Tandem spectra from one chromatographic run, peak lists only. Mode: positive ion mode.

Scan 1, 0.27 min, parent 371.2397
m/z|Height
118.087|40.2
140.068|24.9
167.120|6.7
176.067|5.8
194.128|18.1
195.112|100.0
196.115|9.4
254.161|75.4
255.164|8.9
257.100|9.2

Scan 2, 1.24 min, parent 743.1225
m/z|Height
66.942|10.1
106.061|11.1
108.922|12.2
424.168|11.2
437.188|10.1
533.579|10.4
552.488|10.9
622.032|100.0
623.013|10.1
690.384|11.7

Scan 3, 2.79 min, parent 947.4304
m/z|Height
342.193|12.9
402.240|21.0
472.246|23.1
695.302|15.7
703.317|24.3
713.306|30.0
715.310|17.8
731.321|22.0
732.328|31.6
947.431|100.0

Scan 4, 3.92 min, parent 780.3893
m/z|Height
120.083|4.6
230.117|7.1
244.130|8.7
245.127|5.3
300.154|4.7
428.209|4.5
681.323|10.7
682.322|7.1
682.385|4.4
780.389|100.0

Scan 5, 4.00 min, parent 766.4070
m/z|Height
215.141|19.1
229.156|91.5
230.156|13.2
376.219|15.1
530.299|100.0
531.299|56.0
532.310|17.0
663.857|15.2
747.329|12.8
764.405|12.9

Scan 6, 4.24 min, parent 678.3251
m/z|Height
199.073|20.2
212.102|19.8
213.121|100.0
229.155|89.0
230.155|21.6
314.152|18.2
341.173|23.8
440.247|36.4
583.264|24.4
647.299|32.8

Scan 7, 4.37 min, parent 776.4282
m/z|Height
229.154|11.7
245.114|100.0
331.164|11.0
583.329|13.8
626.357|9.9
707.414|12.0
708.404|12.2
708.421|10.3
725.419|59.5
726.427|10.8

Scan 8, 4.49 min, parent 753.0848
m/z|Height
229.199|12.9
230.212|10.2
263.186|14.0
360.260|100.0
361.261|33.1
438.290|13.5
459.346|14.0
474.872|11.5
478.884|11.6
621.996|11.8

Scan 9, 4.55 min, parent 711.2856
m/z|Height
101.057|20.6
226.075|14.4
227.065|24.5
228.084|16.2
229.075|15.1
344.122|100.0
345.129|25.9
360.136|12.2
496.230|19.3
497.230|18.4

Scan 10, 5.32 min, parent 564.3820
m/z|Height
215.185|17.8
224.115|18.1
287.166|16.7
304.669|18.7
336.906|16.4
365.026|18.7
384.037|18.4
386.167|18.4
441.946|17.6
564.378|100.0

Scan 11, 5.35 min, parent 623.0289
m/z|Height
45.028|86.9
104.107|66.7
149.020|77.4
191.170|81.0
201.106|65.5
415.990|65.5
422.854|71.4
424.417|73.8
438.876|66.7
623.029|100.0

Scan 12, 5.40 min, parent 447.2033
m/z|Height
103.053|14.8
110.072|13.2
133.066|100.0
197.073|13.7
197.137|13.4
213.119|12.5
224.881|12.5
314.922|13.0
356.967|13.7
414.306|12.5

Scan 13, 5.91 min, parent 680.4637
m/z|Height
194.131|27.3
322.852|26.0
325.963|22.5
360.944|26.8
563.518|33.8
600.884|32.5
623.842|26.8
677.402|25.5
678.215|27.7
680.464|100.0

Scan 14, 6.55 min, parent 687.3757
m/z|Height
151.006|11.6
216.886|12.0
317.144|18.3
335.146|16.5
353.158|30.0
409.188|100.0
410.194|38.5
411.184|13.2
412.199|12.2
413.263|22.9

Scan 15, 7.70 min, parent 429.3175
m/z|Height
110.057|13.9
158.159|12.9
176.064|14.1
194.935|13.4
195.096|15.6
285.078|12.2
303.027|15.6
311.302|19.4
372.413|15.1
429.319|100.0

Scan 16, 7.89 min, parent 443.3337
m/z|Height
95.086|11.6
112.109|10.8
128.956|11.2
184.980|13.0
268.951|11.0
278.880|12.6
343.172|12.4
375.158|11.2
441.196|12.2
443.335|100.0

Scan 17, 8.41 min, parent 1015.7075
m/z|Height
349.232|4.4
353.267|17.1
447.131|4.1
658.164|3.8
685.436|100.0
686.370|4.2
686.438|71.3
687.438|15.8
688.446|8.3
689.808|4.4

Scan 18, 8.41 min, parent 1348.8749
m/z|Height
241.848|7.6
360.789|7.3
379.335|7.2
664.477|7.6
685.263|6.8
685.438|100.0
685.539|9.4
686.436|42.0
686.575|8.3
687.444|11.2

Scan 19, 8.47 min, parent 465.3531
m/z|Height
128.955|14.1
135.007|26.0
136.938|14.6
221.084|13.0
227.026|12.6
311.294|13.2
328.307|14.1
353.226|23.5
368.355|13.7
465.358|100.0

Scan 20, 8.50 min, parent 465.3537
m/z|Height
149.061|7.6
178.874|5.4
225.038|5.6
226.167|6.4
258.159|6.3
300.062|5.9
353.234|22.3
354.226|6.0
355.074|9.0
465.353|100.0

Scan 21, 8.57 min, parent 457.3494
m/z|Height
135.003|15.4
173.819|15.4
174.966|13.7
216.834|14.2
234.166|16.1
305.966|11.8
315.176|11.8
443.298|12.8
454.489|13.7
457.352|100.0

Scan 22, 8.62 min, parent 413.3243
m/z|Height
102.056|11.0
126.058|12.3
137.064|11.0
162.058|14.8
216.094|13.1
303.146|11.2
313.275|11.4
397.847|14.4
410.477|11.2
413.322|100.0

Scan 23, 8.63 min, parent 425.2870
m/z|Height
85.103|2.8
93.071|2.2
95.092|2.3
99.123|2.1
117.012|2.1
121.103|2.7
155.010|2.3
311.251|2.5
351.213|2.3
425.287|100.0

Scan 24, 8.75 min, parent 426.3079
m/z|Height
97.099|80.9
107.969|75.3
109.100|68.6
147.118|69.7
197.139|76.4
239.230|82.0
299.258|95.5
301.112|98.9
311.259|75.3
313.270|100.0

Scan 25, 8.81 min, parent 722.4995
m/z|Height
526.466|4.3
551.328|12.8
552.327|7.3
607.393|8.2
608.395|4.7
663.461|18.8
664.468|5.4
685.434|100.0
686.438|16.6
719.488|10.9

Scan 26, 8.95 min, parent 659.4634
m/z|Height
117.092|10.7
233.171|9.9
291.214|6.9
439.200|8.0
495.266|29.0
551.324|63.0
552.324|7.2
607.389|100.0
607.490|7.8
608.388|12.3

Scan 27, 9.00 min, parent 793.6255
m/z|Height
130.159|55.2
221.176|100.0
236.162|26.9
250.177|71.8
266.173|36.8
551.328|38.5
607.389|41.2
608.400|27.5
663.457|45.8
664.460|26.9

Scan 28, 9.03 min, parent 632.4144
m/z|Height
221.170|18.8
323.184|16.8
359.051|15.5
367.279|17.1
405.151|16.0
460.260|20.4
520.297|18.3
572.396|28.2
630.398|16.3
632.412|100.0

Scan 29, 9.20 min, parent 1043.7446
m/z|Height
378.295|2.7
383.274|5.8
685.436|100.0
685.562|3.0
686.193|2.6
686.440|49.1
686.536|3.7
687.441|11.7
688.446|2.8
703.445|2.8

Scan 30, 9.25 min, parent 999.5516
m/z|Height
282.834|10.4
284.814|11.3
302.820|10.2
335.229|13.7
337.106|100.0
338.107|42.7
339.283|10.9
437.903|10.3
686.436|11.6
956.073|11.0

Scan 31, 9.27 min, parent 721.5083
m/z|Height
380.734|9.9
495.260|21.4
551.328|20.7
552.329|13.2
580.553|10.5
607.385|16.3
608.388|12.8
663.462|17.4
664.449|12.3
685.435|100.0

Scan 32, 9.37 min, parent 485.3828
m/z|Height
96.081|18.8
135.005|14.5
135.116|14.9
141.051|13.3
148.041|12.8
170.990|13.3
329.252|14.9
441.333|14.5
483.423|17.2
485.382|100.0

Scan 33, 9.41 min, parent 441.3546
m/z|Height
81.073|10.2
84.085|10.6
93.068|9.1
130.164|9.2
149.134|11.7
163.151|10.3
216.141|9.9
299.247|9.1
403.205|9.9
441.355|100.0

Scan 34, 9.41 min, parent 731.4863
m/z|Height
195.003|21.4
324.175|10.4
380.319|9.7
538.486|12.8
685.435|11.2
686.438|100.0
687.444|80.5
688.443|17.5
689.443|10.2
728.995|19.9

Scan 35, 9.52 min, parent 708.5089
m/z|Height
495.260|63.2
496.266|25.8
538.485|23.1
551.326|74.5
552.329|35.1
552.396|23.1
607.387|54.0
608.392|31.7
663.453|100.0
664.457|38.2

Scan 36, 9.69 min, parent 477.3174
m/z|Height
107.054|15.6
125.097|18.7
135.051|16.7
153.055|29.4
161.203|15.6
241.152|17.5
365.197|37.8
367.122|15.1
475.382|15.8
477.316|100.0

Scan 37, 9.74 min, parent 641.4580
m/z|Height
152.110|22.7
216.139|24.8
244.133|27.2
262.145|35.6
280.154|61.5
472.262|30.9
477.316|100.0
584.397|33.3
639.403|24.1
641.454|54.9

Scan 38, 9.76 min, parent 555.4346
m/z|Height
163.114|30.7
190.122|31.9
208.129|57.0
234.115|54.6
236.129|73.5
237.130|40.6
254.139|100.0
303.157|31.1
391.277|51.1
498.351|25.1

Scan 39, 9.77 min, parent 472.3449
m/z|Height
69.030|36.1
121.101|30.1
124.933|30.6
139.180|28.8
153.055|64.4
171.064|44.8
177.105|29.2
261.231|27.4
362.230|100.0
389.296|28.8

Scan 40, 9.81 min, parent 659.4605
m/z|Height
223.144|16.9
353.207|11.6
381.272|13.8
439.204|23.0
495.265|100.0
496.270|16.0
551.326|90.6
599.435|11.3
607.389|58.1
659.461|59.7

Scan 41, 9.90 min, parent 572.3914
m/z|Height
159.093|13.4
203.107|14.0
248.127|70.9
266.137|13.8
345.155|14.0
400.241|18.5
461.264|16.5
461.358|16.0
569.430|15.2
572.390|100.0

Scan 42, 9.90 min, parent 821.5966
m/z|Height
242.280|14.9
413.269|16.5
503.349|13.3
524.474|14.5
611.824|12.9
612.547|13.0
685.438|19.1
685.512|13.9
686.427|13.3
821.592|100.0

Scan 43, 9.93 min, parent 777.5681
m/z|Height
113.076|11.8
117.091|12.2
186.119|13.0
195.001|12.2
342.141|11.7
457.272|11.8
607.394|16.0
663.449|19.4
664.458|18.8
777.566|100.0

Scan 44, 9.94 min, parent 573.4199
m/z|Height
177.091|16.8
247.103|23.3
248.091|28.3
248.127|15.1
304.215|14.8
331.229|20.8
400.242|14.0
401.246|15.7
461.296|23.1
573.418|100.0

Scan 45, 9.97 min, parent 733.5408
m/z|Height
186.123|9.0
195.003|21.3
196.009|9.0
233.169|9.0
469.201|8.9
594.318|11.6
607.393|11.5
698.949|9.0
731.478|8.9
733.545|100.0

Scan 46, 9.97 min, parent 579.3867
m/z|Height
159.100|15.2
298.089|13.9
389.111|12.3
421.261|12.3
465.245|14.3
504.326|11.7
521.303|11.5
523.324|11.5
577.372|32.2
579.389|100.0

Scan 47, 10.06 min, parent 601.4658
m/z|Height
120.082|6.5
173.953|6.4
184.895|7.3
311.270|6.6
371.225|7.6
395.047|6.7
582.370|6.7
583.349|6.5
599.517|7.7
601.464|100.0

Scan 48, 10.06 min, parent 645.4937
m/z|Height
189.125|7.9
190.009|8.3
281.134|13.1
299.151|10.9
492.283|8.0
576.384|9.2
585.300|8.0
643.430|8.0
643.639|8.1
645.491|100.0

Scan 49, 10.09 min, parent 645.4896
m/z|Height
98.986|15.2
172.041|16.5
232.138|14.3
353.232|14.1
360.196|16.5
372.160|15.0
481.366|15.6
623.901|15.6
643.467|19.0
645.489|100.0

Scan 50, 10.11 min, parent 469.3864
m/z|Height
237.996|4.7
275.111|4.7
283.272|4.7
355.084|5.3
422.401|4.7
453.417|4.8
467.133|4.7
467.212|5.6
467.481|4.9
469.386|100.0

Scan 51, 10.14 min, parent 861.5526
m/z|Height
415.175|100.0
416.177|19.6
471.239|44.0
527.299|56.7
528.298|46.7
563.225|33.9
581.240|24.2
619.293|15.8
675.344|15.0
731.420|17.1

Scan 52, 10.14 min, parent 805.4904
m/z|Height
415.175|100.0
416.176|31.1
471.236|65.1
472.236|24.4
527.300|46.6
527.357|18.4
528.305|41.2
563.237|23.5
581.237|19.4
619.286|32.1

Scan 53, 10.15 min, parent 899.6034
m/z|Height
87.045|22.0
115.080|11.1
157.138|13.2
219.176|66.0
242.185|11.6
242.284|10.6
331.221|13.9
341.153|12.2
897.629|17.7
899.600|100.0

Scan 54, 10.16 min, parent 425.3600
m/z|Height
111.927|3.3
188.140|3.4
231.082|3.2
301.165|3.2
321.136|3.3
321.257|3.1
339.104|3.3
370.815|3.4
381.316|3.4
425.361|100.0

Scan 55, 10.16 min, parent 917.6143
m/z|Height
415.175|62.3
416.179|22.1
471.238|81.2
527.300|100.0
528.303|30.3
581.239|43.6
637.300|43.8
675.354|20.4
693.362|24.0
731.419|21.8

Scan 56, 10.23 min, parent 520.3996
m/z|Height
149.099|17.7
191.107|36.1
232.134|28.8
250.142|100.0
251.149|31.4
278.137|38.1
284.810|14.9
296.148|38.6
408.281|16.1
520.399|48.2

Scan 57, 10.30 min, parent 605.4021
m/z|Height
224.103|14.1
225.072|17.0
250.150|14.3
433.252|18.1
495.256|22.4
551.317|16.2
602.422|21.0
602.457|24.1
603.403|38.6
605.398|100.0

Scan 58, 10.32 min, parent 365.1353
m/z|Height
80.962|61.4
184.895|70.3
184.917|55.5
242.854|47.5
349.323|54.4
360.193|55.5
363.141|61.4
363.255|70.3
363.317|68.3
365.136|100.0

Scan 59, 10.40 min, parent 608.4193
m/z|Height
133.085|19.4
239.053|32.3
475.297|23.3
476.303|18.6
493.278|18.9
605.402|100.0
605.512|30.1
606.409|62.7
606.506|19.4
608.415|75.9

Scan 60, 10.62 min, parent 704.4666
m/z|Height
88.124|24.5
157.123|35.7
177.119|24.5
215.142|23.8
227.194|28.2
273.210|45.6
564.500|27.9
701.505|95.2
702.511|100.0
704.464|50.0

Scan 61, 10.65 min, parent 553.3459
m/z|Height
80.963|16.0
178.110|16.4
371.213|15.1
470.932|16.4
550.632|100.0
550.695|18.9
551.363|61.0
551.424|19.1
551.633|52.5
553.352|26.1

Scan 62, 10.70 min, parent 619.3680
m/z|Height
49.039|16.7
200.123|18.4
301.117|19.2
508.272|19.9
559.517|19.7
573.357|19.9
616.529|19.7
617.392|28.3
617.449|19.4
619.363|100.0

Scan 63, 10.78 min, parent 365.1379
m/z|Height
90.978|81.2
120.082|82.6
140.069|68.1
158.015|65.2
166.161|97.1
176.144|75.3
183.184|100.0
184.173|78.3
363.173|63.8
363.325|69.6

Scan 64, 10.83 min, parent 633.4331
m/z|Height
207.101|19.6
366.817|14.1
465.243|14.1
499.379|14.7
508.469|14.1
521.303|35.3
586.397|16.4
629.519|18.2
631.403|22.8
633.427|100.0

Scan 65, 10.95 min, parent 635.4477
m/z|Height
411.235|10.8
465.251|10.0
467.196|10.3
521.305|16.2
522.326|10.3
523.313|10.5
523.582|10.2
632.965|9.4
633.432|55.5
635.449|100.0

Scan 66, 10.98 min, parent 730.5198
m/z|Height
157.123|36.8
195.001|34.3
206.136|20.7
242.277|23.4
685.440|49.0
727.470|27.0
727.513|28.3
728.457|38.7
728.505|55.0
730.521|100.0

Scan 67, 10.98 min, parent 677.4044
m/z|Height
165.093|14.1
206.129|15.5
208.890|14.3
291.263|13.5
511.256|14.1
603.488|14.1
607.391|18.3
657.683|15.5
662.445|15.0
677.403|100.0

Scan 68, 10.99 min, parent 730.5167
m/z|Height
195.003|18.3
621.354|17.3
686.435|26.7
705.775|16.0
727.470|33.2
727.973|24.2
728.467|19.2
728.503|43.8
728.997|16.0
730.519|100.0

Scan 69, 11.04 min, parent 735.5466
m/z|Height
195.111|6.3
221.095|12.9
239.105|26.8
256.182|6.6
353.250|10.7
524.343|6.8
731.466|6.3
731.590|9.1
733.529|19.7
735.541|100.0

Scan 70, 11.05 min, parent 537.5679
m/z|Height
254.258|13.4
272.319|13.0
281.310|15.6
282.299|100.0
283.298|24.8
284.305|12.0
299.325|32.5
311.315|16.1
383.205|13.0
535.583|11.8

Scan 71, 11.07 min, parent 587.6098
m/z|Height
133.120|8.7
175.150|14.0
186.147|12.7
244.191|9.4
451.050|9.9
454.405|9.1
579.657|11.6
584.438|8.7
585.424|9.9
587.610|100.0

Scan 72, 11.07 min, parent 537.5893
m/z|Height
170.055|11.2
184.939|11.7
210.037|10.9
239.114|13.1
256.287|15.5
282.239|12.2
282.308|100.0
283.313|19.5
299.340|14.6
311.330|16.5

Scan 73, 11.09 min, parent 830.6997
m/z|Height
87.060|27.0
178.152|17.7
200.153|17.7
203.160|29.0
277.243|19.0
316.197|18.5
331.303|20.3
334.210|25.0
828.678|25.5
830.697|100.0

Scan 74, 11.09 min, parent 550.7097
m/z|Height
117.109|13.7
117.887|14.3
175.029|15.2
181.157|12.3
202.984|13.7
225.144|13.7
282.315|21.1
313.230|21.8
371.226|12.3
550.710|100.0

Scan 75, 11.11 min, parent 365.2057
m/z|Height
57.889|62.2
93.095|81.1
109.121|100.0
183.229|95.9
184.199|82.4
272.798|66.2
303.165|67.6
319.245|74.3
349.390|89.1
363.241|60.8

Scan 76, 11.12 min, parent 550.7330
m/z|Height
160.151|10.2
179.007|10.7
195.959|9.8
252.244|12.5
302.926|10.5
313.236|14.4
373.940|9.8
511.099|10.7
541.430|11.1
550.732|100.0

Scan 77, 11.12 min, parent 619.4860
m/z|Height
135.028|13.1
158.182|13.1
223.926|14.5
466.883|14.5
501.414|16.3
557.587|15.4
559.616|13.6
574.487|15.2
616.702|19.7
619.487|100.0

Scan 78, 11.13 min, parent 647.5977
m/z|Height
193.106|18.4
215.199|22.1
229.120|30.3
286.207|27.5
434.389|20.1
475.418|21.8
535.448|17.9
536.475|26.6
645.639|20.1
647.597|100.0

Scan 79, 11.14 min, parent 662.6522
m/z|Height
168.076|11.8
219.169|11.2
337.244|17.7
371.247|21.1
420.409|25.5
471.744|10.6
550.496|12.0
594.551|11.8
659.623|18.9
662.650|100.0

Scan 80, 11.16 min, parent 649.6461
m/z|Height
193.103|17.2
211.117|19.8
213.133|27.1
304.236|21.8
312.840|10.7
481.414|10.5
535.482|13.5
646.606|15.9
647.629|96.3
649.645|100.0

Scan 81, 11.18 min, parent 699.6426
m/z|Height
87.071|9.9
161.024|8.5
229.215|9.3
271.286|8.8
301.808|9.1
370.403|8.9
400.433|8.5
429.435|8.6
696.943|9.0
699.641|100.0

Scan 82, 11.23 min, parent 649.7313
m/z|Height
213.162|21.5
222.246|5.1
425.388|7.2
477.510|8.7
535.542|9.0
537.560|7.1
589.688|13.5
590.678|5.9
647.711|35.5
649.730|100.0

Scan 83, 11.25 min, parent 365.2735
m/z|Height
109.123|100.0
118.038|39.7
123.885|36.8
136.126|63.2
136.822|79.4
168.105|85.3
245.824|66.2
335.817|80.9

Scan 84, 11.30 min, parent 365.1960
m/z|Height
141.096|49.5
157.112|100.0
161.041|47.3
162.074|67.7
163.028|73.1
167.197|58.1
184.205|70.9
307.193|54.8
345.265|82.8
349.370|50.5

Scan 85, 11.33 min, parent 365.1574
m/z|Height
113.102|77.0
128.064|56.3
158.977|35.6
161.031|50.6
163.119|54.0
177.168|36.8
324.344|56.3
350.337|49.4
362.216|60.9
365.154|100.0

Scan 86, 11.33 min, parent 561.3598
m/z|Height
119.095|18.1
310.325|26.5
394.028|18.3
506.806|16.3
515.351|18.6
558.472|16.8
559.413|100.0
559.495|18.1
559.552|62.6
561.360|89.8

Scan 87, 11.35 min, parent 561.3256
m/z|Height
90.976|23.5
163.004|16.9
168.987|17.4
184.896|16.7
310.310|16.5
369.757|15.8
515.338|22.6
559.382|54.4
559.515|92.1
561.324|100.0

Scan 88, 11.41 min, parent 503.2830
m/z|Height
107.967|11.2
162.053|11.5
184.885|10.8
186.087|12.1
191.025|11.5
339.302|10.7
356.209|11.0
457.275|21.0
501.425|11.4
503.283|100.0

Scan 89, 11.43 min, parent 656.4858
m/z|Height
216.176|31.6
225.080|40.0
259.096|28.4
287.005|27.2
326.916|26.8
346.354|26.0
434.253|37.2
544.365|29.6
545.367|36.0
656.488|100.0

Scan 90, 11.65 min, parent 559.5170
m/z|Height
90.977|24.6
134.011|24.3
164.033|24.3
216.920|27.9
307.180|23.2
515.322|26.1
517.347|22.5
556.499|25.7
557.445|48.2
559.515|100.0

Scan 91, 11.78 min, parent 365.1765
m/z|Height
81.082|86.5
295.307|40.6
305.183|100.0
313.047|66.2
349.358|48.7
363.432|58.1

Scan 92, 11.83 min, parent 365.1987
m/z|Height
96.114|100.0
100.093|81.8
139.179|53.0
183.222|78.8
184.223|37.9
297.897|71.2
324.371|59.1
349.388|57.6
365.201|59.1

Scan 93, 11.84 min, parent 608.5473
m/z|Height
89.080|11.4
186.163|9.5
283.320|11.5
286.078|9.5
291.297|10.6
310.373|9.3
311.360|8.9
331.282|8.6
606.542|12.7
608.549|100.0

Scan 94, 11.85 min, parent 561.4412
m/z|Height
140.118|16.0
313.894|13.4
327.407|13.4
515.425|21.2
516.446|14.5
553.579|13.6
559.492|100.0
559.635|30.7
559.679|15.8
561.441|74.4

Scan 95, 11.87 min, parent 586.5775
m/z|Height
199.182|23.2
314.027|13.9
362.304|17.8
418.351|40.5
419.357|21.4
474.426|100.0
475.431|36.5
530.503|49.4
531.504|21.6
586.575|22.2

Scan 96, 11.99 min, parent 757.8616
m/z|Height
87.082|12.8
108.017|14.3
115.125|11.4
217.003|11.1
254.000|11.4
258.264|11.8
343.915|11.1
354.186|11.1
619.728|11.8
757.858|100.0

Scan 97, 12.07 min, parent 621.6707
m/z|Height
175.030|22.4
186.199|14.0
261.271|16.9
271.073|15.8
351.357|13.5
483.563|13.5
619.614|100.0
619.690|34.5
619.740|24.7
621.663|22.0

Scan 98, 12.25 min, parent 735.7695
m/z|Height
164.992|23.4
256.975|21.8
579.627|18.7
727.751|21.2
732.856|18.0
732.892|17.7
733.808|20.6
733.866|47.1
734.111|18.7
735.767|100.0

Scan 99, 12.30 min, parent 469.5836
m/z|Height
191.190|43.5
199.056|100.0
240.098|40.9
250.291|48.7
311.221|56.5
329.309|53.9
405.388|47.8
466.746|55.7
467.499|63.5
467.736|71.3

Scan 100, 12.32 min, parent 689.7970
m/z|Height
155.204|14.5
172.108|14.7
336.106|14.0
416.103|14.2
429.320|14.2
483.507|15.4
686.733|38.1
686.794|14.0
687.734|24.1
689.793|100.0

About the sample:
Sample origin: Escherichia coli
MS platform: maXis
Preparation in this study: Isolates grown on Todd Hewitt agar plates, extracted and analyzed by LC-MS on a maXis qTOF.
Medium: Todd Hewitt agar
Material: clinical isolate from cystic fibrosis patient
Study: CF Strains Todd Hewitt Agar
Keywords: Cystic fibrosis, bacterial isolates
Accession: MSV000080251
